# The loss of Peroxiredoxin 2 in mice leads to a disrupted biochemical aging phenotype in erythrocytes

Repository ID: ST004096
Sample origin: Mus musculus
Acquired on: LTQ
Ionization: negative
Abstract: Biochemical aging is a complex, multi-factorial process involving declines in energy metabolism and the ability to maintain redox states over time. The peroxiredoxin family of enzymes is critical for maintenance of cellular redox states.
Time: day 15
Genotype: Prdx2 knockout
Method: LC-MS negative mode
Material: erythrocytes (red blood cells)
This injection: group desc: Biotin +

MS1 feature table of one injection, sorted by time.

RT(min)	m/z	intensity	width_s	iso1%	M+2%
2.87	285.0	6.2e3	2	-	-
2.87	224.2	2.1e3	5	-	-
2.87	220.3	2.0e3	4	-	-
2.87	339.0	1.7e3	3	-	-
2.88	262.1	1.8e3	4	-	-
2.88	156.2	1.4e3	4	-	-
2.89	639.9	2.8e3	4	-	-
2.89	309.2	2.4e3	2	-	-
2.89	321.9	2.2e3	1	-	-
2.89	287.2	2.0e3	3	-	-
2.89	643.9	2.0e3	3	-	-
2.89	622.9	1.6e3	4	-	-
2.89	384.8	1.5e3	4	-	-
2.89	421.1	9.5e3	3	38	26
2.89	282.0	9.4e3	4	-	-
2.89	258.2	6.4e3	3	-	-
2.89	821.0	2.9e3	3	-	-
2.89	818.9	2.2e3	3	-	-
2.89	641.2	2.2e3	4	-	-
2.89	285.3	2.2e3	24	-	-
2.89	860.9	2.1e3	4	62	-
2.89	365.1	2.1e3	2	-	-
2.89	862.9	1.9e3	2	-	-
2.89	323.0	1.4e3	3	-	-
2.90	106.5	1.3e4	4	-	-
2.90	236.0	6.3e3	3	26	-
2.90	193.1	4.4e3	3	-	-
2.90	293.2	4.2e3	2	-	-
2.90	267.2	3.1e3	13	-	-
2.90	238.1	3.0e3	3	-	-
2.90	391.1	2.3e3	4	-	-
2.90	437.0	2.2e3	2	-	-
2.90	823.1	2.1e3	2	-	-
2.90	296.2	2.1e3	5	-	-
2.90	495.1	2.0e3	3	-	-
2.90	315.3	1.8e3	5	-	-
2.91	641.9	3.5e3	3	-	-
2.91	434.9	2.7e3	3	-	-
2.91	160.2	2.5e3	3	-	-
2.91	239.1	2.2e3	8	-	-
2.91	310.6	1.8e3	2	-	-
2.91	385.2	1.8e3	4	-	-
2.91	573.2	1.6e3	3	-	-
2.91	248.3	1.4e3	3	-	-
2.91	440.5	1.4e3	3	-	-
2.91	387.2	1.4e3	3	-	-
2.91	374.1	1.3e3	4	-	-
2.92	178.2	1.0e4	2	-	-
2.92	294.0	1.8e3	3	-	-
2.92	414.2	1.4e3	4	-	-
2.92	413.2	3.1e3	2	-	-
2.92	221.2	1.9e3	9	-	-
2.92	373.2	1.8e3	6	-	-
2.92	371.9	1.8e3	2	-	-
2.92	862.8	1.4e3	1	-	-
2.94	297.2	1.4e4	2	28	-
2.94	559.4	9.7e3	2	31	-
2.94	365.7	2.9e3	5	-	-
2.95	315.3	1.7e3	3	-	-
2.96	424.1	2.8e3	2	23	-
2.96	316.5	2.3e3	13	-	-
2.96	301.9	1.4e3	4	-	-
2.97	189.2	4.5e3	3	-	-
2.97	252.2	1.4e3	5	-	-
2.97	432.2	1.4e3	2	-	-
2.98	266.5	1.4e3	4	-	-
2.98	212.1	3.9e3	11	-	-
2.98	365.3	1.6e3	5	-	-
2.99	398.4	1.4e3	3	-	-
3.01	326.2	1.4e3	5	-	-
3.01	268.2	3.6e3	3	-	-
3.01	350.6	1.7e3	5	-	-
3.01	456.9	1.4e3	6	-	-
3.02	156.4	3.4e3	5	-	-
3.02	266.9	2.7e3	9	-	-
3.02	334.6	2.0e3	10	-	-
3.03	458.4	1.6e3	4	-	-
3.04	240.1	1.4e3	5	-	-
3.04	603.4	5.5e3	2	39	-
3.04	250.7	4.0e3	7	-	-
3.04	272.5	2.2e3	2	-	-
3.04	556.0	1.7e3	4	55	-
3.06	311.2	6.5e3	3	-	-
3.06	312.3	2.6e3	9	-	-
3.06	334.3	2.1e3	5	-	-
3.06	250.3	2.0e3	4	-	-
3.06	329.6	1.6e3	8	-	-
3.07	462.2	7.4e3	2	-	-
3.07	202.3	4.2e3	3	-	-
3.07	228.1	8.4e3	2	-	-
3.07	287.6	4.5e3	2	-	-
3.07	444.3	1.3e3	4	-	-
3.08	356.7	2.0e3	7	-	-
3.08	406.6	1.4e3	1	-	-
3.09	228.9	8.2e3	11	-	-
3.09	385.1	3.3e3	2	28	-
3.09	469.0	1.6e3	4	-	-
3.09	417.4	1.5e3	7	-	-
3.09	440.5	1.4e3	6	-	-
3.09	434.2	1.3e3	2	-	-
